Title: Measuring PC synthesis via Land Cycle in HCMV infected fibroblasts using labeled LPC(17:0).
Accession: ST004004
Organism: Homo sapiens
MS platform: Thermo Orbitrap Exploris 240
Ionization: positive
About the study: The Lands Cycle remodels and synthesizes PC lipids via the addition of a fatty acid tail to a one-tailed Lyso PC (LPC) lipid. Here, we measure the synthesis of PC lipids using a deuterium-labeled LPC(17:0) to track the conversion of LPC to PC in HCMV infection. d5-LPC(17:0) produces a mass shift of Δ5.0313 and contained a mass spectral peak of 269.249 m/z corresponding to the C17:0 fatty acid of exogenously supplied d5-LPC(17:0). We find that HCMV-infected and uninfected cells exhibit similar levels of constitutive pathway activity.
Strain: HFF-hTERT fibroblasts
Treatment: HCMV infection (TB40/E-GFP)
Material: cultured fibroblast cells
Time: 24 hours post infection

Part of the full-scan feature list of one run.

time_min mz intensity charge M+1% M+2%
20.91 414.2701 2.1e5 - - -
21.07 214.2166 8.3e4 - - -
21.07 454.2279 5.9e4 - - -
21.08 423.2139 5.0e5 - - -
21.08 591.4595 3.8e5 - - -
21.08 586.4526 1.6e5 - - -
21.11 312.3261 5.7e4 - - -
21.22 409.1622 1.9e5 - - -
21.25 381.2977 8.8e4 - - -
21.26 535.3968 2.9e5 - - -
21.50 684.3224 6.9e4 - - -
21.56 490.3164 6.2e4 - - -
21.65 490.2281 2.2e5 - - -
21.74 674.5050 9.2e4 1 35 -
21.80 660.4892 1.2e5 - - -
21.80 474.0711 8.2e4 - - -
21.80 463.2804 6.1e4 - - -
21.80 646.4736 5.6e4 - - -
21.82 704.5158 9.3e4 1 44 -
21.82 718.5315 7.0e4 1 53 -
21.82 585.4837 5.8e4 - - -
21.83 435.3217 9.7e4 - - -
21.83 760.5854 6.5e4 - - -
21.83 445.2695 6.1e4 - - -
21.84 310.0087 6.4e4 - - -
21.84 748.5418 6.0e4 - - -
21.85 520.3333 1.5e5 1 21 -
21.85 476.3067 9.9e4 - - -
21.86 446.2901 8.5e4 - - -
21.86 216.9228 5.7e4 - - -
21.87 564.3591 1.3e5 1 23 -
21.87 295.9566 1.2e5 - - -
21.89 505.1988 6.6e4 1 36 -
21.90 445.2334 2.1e5 1 31 -
21.90 397.1414 8.5e4 - - -
21.90 608.3853 8.1e4 - - -
21.90 415.1519 7.8e4 - - -
21.91 624.8477 1.1e5 - - -
21.91 472.9021 8.0e4 - - -
21.91 579.4024 7.7e4 1 38 -
21.92 420.8851 1.2e5 - - -
21.93 556.8602 9.5e4 - - -
21.93 828.8100 7.4e4 - - -
21.93 607.4339 7.3e4 - - -
21.94 692.8353 1.4e5 - - -
21.94 488.8728 1.0e5 - - -
21.94 497.3818 9.3e4 1 46 -
21.94 676.8648 7.6e4 - - -
21.94 744.8521 6.7e4 - - -
21.94 696.8470 6.5e4 - - -
21.95 566.8888 3.4e5 1 10 -
21.95 634.8765 2.8e5 1 11 -
21.95 770.8516 2.6e5 1 14 -
21.95 838.8388 2.3e5 - - -
21.95 760.8226 1.2e5 - - -
21.95 608.8772 1.0e5 - - -
21.95 906.8248 9.7e4 - - -
21.95 447.9041 7.9e4 - - -
21.95 787.8418 7.4e4 - - -
21.95 719.8545 6.9e4 - - -
21.96 702.8640 3.4e5 1 15 5
21.96 306.2769 9.4e4 - - -
21.96 424.8971 8.5e4 - - -
21.97 430.9139 4.8e5 1 7 -
21.97 226.9515 4.3e5 - - -
21.97 498.9014 2.9e5 1 11 -
21.97 362.9264 1.7e5 - - -
21.97 278.2454 1.4e5 - - -
21.97 540.8897 8.4e4 - - -
21.97 628.8597 5.8e4 - - -
21.98 492.8845 6.6e4 - - -
22.00 379.1308 9.3e4 - - -
22.00 429.2403 6.3e4 - - -
22.16 790.5601 8.3e4 1 49 -
22.17 760.5860 1.4e5 - - -
22.37 760.5859 1.4e5 - - -
22.37 786.6016 8.0e4 1 49 -
22.37 788.6167 7.3e4 1 44 -
22.37 732.5544 5.7e4 1 41 -
23.32 760.5856 7.7e4 1 46 -
23.52 418.8800 5.7e4 - - -
23.65 214.9176 8.2e4 - - -
23.67 282.9050 9.9e4 - - -
23.91 350.8925 9.6e4 - - -
26.39 760.5851 1.1e5 - - -
26.47 274.2740 1.4e5 1 17 -
26.51 436.2694 3.6e5 - - -
26.52 490.2281 6.5e4 - - -
26.54 484.2691 2.4e5 1 32 7
26.54 295.1903 9.2e4 - - -
26.54 464.2641 8.6e4 1 27 -
26.55 302.3053 6.6e4 - - -
26.56 221.1172 9.9e4 - - -
26.56 543.3402 6.1e4 - - -
26.56 357.1471 5.9e4 - - -
26.57 358.2013 4.8e5 1 26 -
26.57 448.2694 8.3e4 - - -
26.57 720.4107 6.4e4 1 56 -
26.57 587.3664 6.0e4 2 70 -
26.60 277.1798 7.5e4 - - -
